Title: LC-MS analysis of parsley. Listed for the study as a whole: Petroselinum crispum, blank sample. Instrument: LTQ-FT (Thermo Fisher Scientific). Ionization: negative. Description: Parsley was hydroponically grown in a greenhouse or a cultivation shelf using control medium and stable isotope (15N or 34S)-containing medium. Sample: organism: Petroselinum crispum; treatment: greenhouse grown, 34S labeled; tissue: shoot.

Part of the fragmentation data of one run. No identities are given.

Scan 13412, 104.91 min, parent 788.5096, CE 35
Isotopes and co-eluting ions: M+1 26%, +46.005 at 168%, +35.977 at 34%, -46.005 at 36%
537.304:1.000, 291.221:0.952, 539.459:0.907, 277.254:0.450, 531.323:0.334, 509.220:0.331,
538.472:0.329, 533.216:0.322, 292.306:0.278, 532.359:0.159, 527.206:0.150, 510.370:0.146,
528.232:0.099, 226.969:0.083, 225.077:0.062, 743.681:0.054, 551.523:0.043, 555.296:0.040,
253.173:0.036, 549.288:0.029, 255.307:0.025, 569.339:0.024

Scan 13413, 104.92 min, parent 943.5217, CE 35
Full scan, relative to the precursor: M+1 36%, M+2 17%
897.870:1.000, 926.674:0.952, 928.043:0.859, 854.961:0.769, 881.595:0.639, 858.382:0.602,
688.492:0.489, 924.920:0.473, 657.183:0.434, 716.352:0.421, 925.540:0.420, 802.207:0.411,
906.956:0.388, 685.608:0.383, 675.028:0.369, 546.344:0.351, 869.859:0.347, 900.123:0.346,
645.703:0.332, 885.829:0.327, 898.832:0.298, 746.610:0.298

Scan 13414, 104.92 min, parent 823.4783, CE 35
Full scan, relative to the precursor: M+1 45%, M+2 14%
787.219:1.000, 291.285:0.092, 804.728:0.054, 777.331:0.040, 763.736:0.037, 279.139:0.035,
805.740:0.034, 779.129:0.033, 779.768:0.033, 735.942:0.022, 637.423:0.022, 699.067:0.022,
277.177:0.021, 721.794:0.021, 699.724:0.021

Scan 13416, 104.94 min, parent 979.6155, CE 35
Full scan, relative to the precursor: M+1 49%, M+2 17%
960.855:1.000, 933.428:0.552, 906.788:0.372, 397.366:0.331, 676.854:0.307, 814.754:0.257,
793.050:0.224, 948.735:0.221, 914.979:0.203, 763.589:0.194, 379.255:0.180, 950.689:0.176,
943.322:0.175, 681.247:0.135, 659.319:0.117, 504.680:0.102, 916.817:0.102, 863.903:0.083,
891.099:0.074, 656.188:0.074, 965.465:0.065

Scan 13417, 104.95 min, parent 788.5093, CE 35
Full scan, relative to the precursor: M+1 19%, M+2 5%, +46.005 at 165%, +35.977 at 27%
539.295:1.000, 291.226:0.953, 537.272:0.763, 277.251:0.507, 538.374:0.388, 533.368:0.387,
531.313:0.364, 292.313:0.296, 509.330:0.251, 527.276:0.162, 510.318:0.143, 532.318:0.130,
225.135:0.126, 528.318:0.100, 513.251:0.084, 227.059:0.076, 743.692:0.061, 770.618:0.058,
273.276:0.052, 253.181:0.050, 725.815:0.042, 551.481:0.041

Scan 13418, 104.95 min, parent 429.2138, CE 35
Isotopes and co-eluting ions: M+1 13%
411.261:1.000, 414.286:0.286, 393.152:0.203, 158.908:0.167, 175.889:0.112, 143.893:0.096,
160.973:0.085, 396.331:0.062, 161.940:0.062, 176.997:0.054, 164.120:0.048, 159.819:0.046,
384.384:0.037, 409.372:0.032, 385.384:0.031, 399.344:0.030, 342.860:0.024, 412.053:0.023

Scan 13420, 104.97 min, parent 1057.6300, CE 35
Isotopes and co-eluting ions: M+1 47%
803.660:1.000, 467.511:0.747, 1039.853:0.671, 790.967:0.606, 836.259:0.597, 832.794:0.573,
1037.024:0.508, 867.845:0.481, 784.642:0.417, 765.804:0.367, 1018.263:0.310, 846.287:0.225,
1012.880:0.224, 1017.113:0.135

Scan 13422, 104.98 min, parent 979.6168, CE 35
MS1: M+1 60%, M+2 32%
947.668:1.000, 881.220:0.971, 938.621:0.936, 769.425:0.879, 457.302:0.712, 750.623:0.661,
862.868:0.650, 961.901:0.644, 937.418:0.637, 943.433:0.616, 591.612:0.558, 279.717:0.479,
791.846:0.470, 762.686:0.444, 918.890:0.321, 570.932:0.289, 942.664:0.288, 397.047:0.261,
889.631:0.236, 736.699:0.210, 949.755:0.185

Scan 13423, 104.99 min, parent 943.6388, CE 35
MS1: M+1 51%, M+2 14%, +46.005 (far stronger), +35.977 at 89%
925.850:1.000, 924.808:0.397, 688.555:0.372, 899.964:0.324, 899.177:0.291, 926.709:0.287,
897.636:0.206, 397.179:0.202, 927.868:0.189, 924.058:0.146, 755.222:0.129, 415.455:0.124,
686.632:0.119, 704.700:0.117, 883.537:0.105, 895.306:0.104, 941.218:0.093, 907.371:0.085,
392.907:0.073, 881.329:0.068, 689.354:0.064, 769.618:0.054

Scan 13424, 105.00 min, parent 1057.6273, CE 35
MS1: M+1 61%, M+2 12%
1036.878:1.000, 862.925:0.603, 1039.877:0.567, 992.684:0.564, 994.448:0.556, 996.758:0.535,
1018.807:0.406, 968.968:0.380, 821.032:0.367, 972.807:0.347, 1029.248:0.338, 1038.821:0.269,
1020.716:0.206, 913.867:0.200, 905.266:0.194, 1040.698:0.177, 952.664:0.177, 1038.207:0.171,
883.596:0.148, 534.123:0.119, 737.072:0.105

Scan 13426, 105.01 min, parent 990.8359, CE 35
954.443:1.000, 955.154:0.634, 938.911:0.309, 946.871:0.208, 700.779:0.203, 972.705:0.200,
599.796:0.146, 681.025:0.143, 370.690:0.124, 943.706:0.124, 944.457:0.122, 510.342:0.107,
845.252:0.105, 782.678:0.098, 663.358:0.097, 659.993:0.097, 928.247:0.096, 379.025:0.080,
973.492:0.079, 463.803:0.078, 892.229:0.066, 796.721:0.066

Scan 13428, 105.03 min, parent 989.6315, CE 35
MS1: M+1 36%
531.863:1.000
